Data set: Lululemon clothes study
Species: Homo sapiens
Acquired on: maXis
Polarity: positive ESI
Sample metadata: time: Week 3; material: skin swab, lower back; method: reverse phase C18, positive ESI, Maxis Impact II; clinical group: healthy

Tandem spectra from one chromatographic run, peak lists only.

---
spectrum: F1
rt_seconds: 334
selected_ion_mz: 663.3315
mass: [99.043, 171.079, 211.092, 227.129, 249.111, 284.214, 343.253, 353.188, 361.232, 381.650, 437.310, 438.248, 447.270, 457.301, 458.718, 475.232, 661.395, 663.336]
i: [8, 7, 10, 10, 15, 8, 7, 7, 7, 7, 8, 8, 7, 13, 7, 19, 9, 100]

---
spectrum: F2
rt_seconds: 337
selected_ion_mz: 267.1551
mass: [85.099, 97.068, 98.059, 98.976, 121.102, 162.135, 165.085, 175.067, 209.096, 216.837, 233.196, 233.227, 235.092, 249.184, 250.153, 251.197, 257.140, 267.157]
i: [5, 21, 17, 24, 20, 12, 15, 14, 28, 4, 21, 21, 10, 16, 19, 7, 23, 100]

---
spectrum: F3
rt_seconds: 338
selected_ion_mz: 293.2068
mass: [97.064, 99.079, 114.089, 115.112, 137.146, 151.116, 152.120, 167.141, 177.152, 191.142, 195.139, 211.130, 215.175, 223.128, 231.090, 259.050, 277.221, 293.211]
i: [21, 32, 22, 29, 28, 27, 21, 26, 20, 22, 31, 21, 21, 27, 21, 27, 23, 100]

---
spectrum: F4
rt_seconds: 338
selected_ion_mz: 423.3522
mass: [117.093, 127.110, 209.136, 231.187, 260.099, 264.116, 301.090, 306.167, 320.295, 320.351, 321.300, 325.204, 348.182, 349.138, 382.083, 408.251, 421.241, 423.357]
i: [6, 7, 8, 6, 6, 5, 5, 5, 100, 5, 17, 6, 7, 5, 7, 6, 6, 12]

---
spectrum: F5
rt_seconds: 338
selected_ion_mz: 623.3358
mass: [141.084, 143.126, 179.069, 183.107, 190.124, 247.163, 258.249, 275.043, 277.085, 277.145, 317.188, 337.103, 374.206, 387.240, 391.152, 556.771, 604.842, 623.344]
i: [22, 19, 21, 28, 21, 19, 19, 28, 20, 19, 21, 27, 22, 18, 18, 21, 21, 100]

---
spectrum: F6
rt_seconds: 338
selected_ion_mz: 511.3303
mass: [96.056, 117.090, 125.098, 165.131, 175.099, 189.113, 228.067, 231.178, 234.146, 243.156, 264.052, 277.181, 314.167, 325.179, 369.223, 405.187, 430.318, 501.351]
i: [65, 73, 65, 100, 61, 61, 61, 63, 63, 61, 61, 61, 86, 61, 69, 61, 80, 65]

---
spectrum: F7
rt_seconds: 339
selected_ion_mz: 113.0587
mass: [113.060, 113.093]
i: [100, 19]

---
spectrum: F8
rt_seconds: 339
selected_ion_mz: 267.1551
mass: [95.086, 111.082, 111.115, 140.050, 141.127, 150.038, 156.099, 165.082, 169.080, 213.041, 225.141, 242.951, 248.203, 249.146, 249.183, 250.190, 251.205, 267.154]
i: [27, 27, 26, 27, 22, 25, 23, 19, 21, 18, 17, 22, 20, 31, 41, 27, 27, 100]

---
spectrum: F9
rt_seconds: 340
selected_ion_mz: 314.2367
mass: [87.048, 105.031, 113.089, 141.072, 141.091, 149.030, 149.060, 150.060, 150.136, 167.107, 209.089, 214.124, 217.204, 223.168, 278.216, 279.232, 294.208, 314.235]
i: [12, 25, 14, 19, 19, 14, 100, 14, 12, 14, 13, 13, 14, 13, 17, 19, 16, 94]

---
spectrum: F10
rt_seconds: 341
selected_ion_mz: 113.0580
mass: [79.311, 85.102, 85.949, 113.060]
i: [51, 11, 11, 100]

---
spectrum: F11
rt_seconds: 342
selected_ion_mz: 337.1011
mass: [97.064, 125.055, 171.171, 175.083, 183.113, 195.119, 213.164, 217.113, 278.213, 291.185, 294.177, 299.192, 303.226, 315.227, 317.944, 335.221, 335.273, 337.103]
i: [20, 22, 22, 24, 27, 19, 22, 26, 20, 22, 18, 22, 23, 19, 24, 32, 26, 100]

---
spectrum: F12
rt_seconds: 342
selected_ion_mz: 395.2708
mass: [95.086, 105.076, 133.088, 141.163, 162.996, 167.071, 179.143, 215.102, 221.158, 259.088, 271.183, 306.160, 349.209, 370.230, 379.305, 380.128, 393.220, 395.274]
i: [11, 14, 16, 11, 14, 12, 12, 12, 11, 14, 14, 17, 13, 15, 19, 11, 12, 100]

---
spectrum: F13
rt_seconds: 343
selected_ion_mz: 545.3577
mass: [135.119, 141.092, 167.105, 227.138, 261.105, 266.205, 272.223, 281.134, 284.093, 291.183, 314.216, 335.210, 337.100, 338.108, 362.139, 371.218, 503.321, 545.359]
i: [28, 26, 29, 28, 28, 28, 48, 28, 29, 29, 27, 31, 50, 28, 36, 31, 28, 100]

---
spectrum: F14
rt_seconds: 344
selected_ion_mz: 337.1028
mass: [94.010, 109.103, 123.041, 130.063, 134.089, 193.037, 195.124, 199.043, 221.155, 223.046, 245.069, 281.154, 296.224, 319.199, 319.940, 321.245, 335.214, 337.106]
i: [9, 12, 12, 10, 10, 9, 14, 13, 11, 10, 12, 11, 12, 12, 13, 10, 12, 100]

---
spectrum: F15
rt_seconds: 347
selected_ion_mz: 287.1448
mass: [105.036, 107.087, 109.099, 112.842, 113.061, 139.102, 155.105, 161.138, 164.078, 179.141, 196.170, 209.119, 217.186, 235.208, 240.225, 257.929, 270.223, 271.882]
i: [25, 11, 12, 20, 100, 17, 16, 23, 11, 16, 16, 9, 14, 12, 16, 9, 13, 20]

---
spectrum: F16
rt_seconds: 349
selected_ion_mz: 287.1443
mass: [109.105, 113.060, 114.064, 115.076, 117.090, 125.096, 127.074, 134.103, 135.112, 161.135, 163.072, 171.137, 187.011, 191.192, 251.199, 269.179, 271.234, 277.088]
i: [19, 100, 15, 19, 14, 14, 19, 23, 18, 20, 20, 17, 15, 16, 19, 15, 25, 16]

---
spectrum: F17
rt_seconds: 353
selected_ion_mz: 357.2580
mass: [105.034, 115.078, 131.074, 139.114, 157.118, 163.077, 187.117, 190.953, 225.186, 227.062, 247.076, 247.207, 296.286, 319.185, 321.284, 326.358, 346.942, 357.260]
i: [21, 16, 14, 12, 12, 69, 13, 12, 13, 11, 16, 11, 17, 12, 12, 14, 17, 100]

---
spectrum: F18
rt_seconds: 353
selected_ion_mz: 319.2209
mass: [99.085, 172.037, 179.114, 188.113, 221.155, 229.196, 244.210, 261.173, 273.193, 277.125, 300.195, 301.177, 301.217, 302.207, 303.233, 305.272, 317.181, 319.225]
i: [18, 18, 16, 20, 16, 16, 13, 18, 22, 17, 19, 19, 19, 25, 16, 14, 13, 100]

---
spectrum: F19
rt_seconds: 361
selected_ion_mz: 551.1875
mass: [105.034, 123.047, 125.066, 125.088, 133.085, 149.061, 150.041, 150.061, 186.130, 193.084, 243.122, 305.213, 341.102, 385.129, 421.245, 503.346, 548.334, 549.314]
i: [33, 21, 18, 18, 25, 100, 18, 21, 21, 56, 18, 22, 37, 20, 18, 18, 26, 31]

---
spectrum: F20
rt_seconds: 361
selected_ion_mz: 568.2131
mass: [105.036, 149.058, 157.063, 159.117, 175.078, 193.087, 203.123, 211.148, 227.175, 247.188, 308.149, 341.097, 342.109, 343.110, 549.255, 565.303, 565.329, 566.311]
i: [16, 100, 16, 16, 16, 21, 18, 15, 20, 18, 18, 60, 16, 15, 23, 16, 21, 24]

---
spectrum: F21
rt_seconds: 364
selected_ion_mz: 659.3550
mass: [113.061, 159.116, 188.115, 253.170, 269.042, 313.239, 317.211, 319.216, 353.250, 365.135, 366.141, 367.134, 433.314, 435.322, 439.283, 481.245, 513.142, 642.452]
i: [7, 7, 8, 7, 7, 8, 9, 8, 7, 100, 17, 9, 8, 9, 10, 8, 8, 7]

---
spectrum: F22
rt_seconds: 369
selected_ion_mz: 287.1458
mass: [105.040, 111.117, 112.934, 113.060, 114.065, 119.085, 120.986, 189.903, 210.061, 211.205, 215.201, 236.228, 253.220, 255.166, 269.199, 269.228, 270.216]
i: [20, 17, 22, 100, 31, 10, 4, 7, 12, 19, 14, 7, 40, 16, 13, 17, 14]

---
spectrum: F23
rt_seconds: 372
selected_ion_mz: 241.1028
mass: [95.090, 151.072, 183.085, 186.118, 189.999, 220.852, 225.108, 241.101]
i: [22, 17, 24, 19, 20, 14, 17, 100]

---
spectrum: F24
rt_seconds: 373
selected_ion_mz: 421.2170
mass: [97.101, 99.119, 123.111, 133.969, 157.123, 173.151, 185.041, 233.141, 253.135, 258.986, 297.249, 341.266, 342.268, 343.270, 358.155, 403.360, 419.278, 419.310]
i: [15, 21, 15, 13, 15, 14, 16, 20, 14, 21, 21, 100, 54, 25, 14, 14, 19, 14]

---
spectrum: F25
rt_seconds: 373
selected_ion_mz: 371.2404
mass: [111.044, 161.137, 210.130, 211.177, 255.222, 257.156, 268.262, 275.256, 283.261, 292.284, 303.128, 318.957, 324.210, 325.344, 329.253, 337.196, 369.235, 371.241]
i: [30, 26, 28, 29, 31, 28, 30, 28, 28, 29, 29, 30, 29, 27, 30, 28, 32, 100]

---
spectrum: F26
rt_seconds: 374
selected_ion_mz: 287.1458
mass: [84.095, 85.067, 109.118, 111.120, 113.060, 113.110, 169.160, 207.225, 217.168, 217.198, 234.228, 235.137, 235.195, 240.234, 268.311, 269.209, 269.287, 270.213]
i: [12, 13, 10, 17, 100, 15, 18, 10, 9, 8, 12, 12, 11, 10, 13, 10, 12, 9]

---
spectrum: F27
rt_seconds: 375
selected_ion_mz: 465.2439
mass: [117.095, 123.078, 133.106, 165.081, 283.107, 293.065, 309.184, 313.175, 323.183, 369.708, 385.295, 385.340, 386.294, 399.164, 436.304, 449.337, 462.339, 463.301]
i: [8, 8, 10, 17, 8, 8, 10, 8, 9, 8, 100, 10, 28, 9, 13, 9, 10, 14]

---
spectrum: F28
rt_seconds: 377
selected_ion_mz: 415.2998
mass: [105.070, 109.105, 127.035, 149.132, 151.091, 160.958, 177.171, 179.114, 187.022, 203.180, 215.020, 217.127, 226.134, 227.057, 231.223, 319.289, 326.304, 415.302]
i: [12, 16, 12, 11, 14, 9, 10, 11, 9, 12, 10, 9, 10, 9, 9, 19, 10, 100]

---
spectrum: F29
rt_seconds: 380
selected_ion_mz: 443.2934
mass: [97.107, 101.085, 153.086, 155.083, 163.004, 195.116, 230.168, 231.054, 243.113, 257.197, 268.122, 356.063, 363.310, 364.312, 405.325, 415.291, 423.355, 441.252]
i: [18, 18, 18, 23, 23, 41, 23, 22, 20, 21, 20, 23, 100, 25, 19, 22, 21, 19]

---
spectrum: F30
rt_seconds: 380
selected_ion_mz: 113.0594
mass: [113.060, 113.076, 113.104]
i: [100, 28, 18]
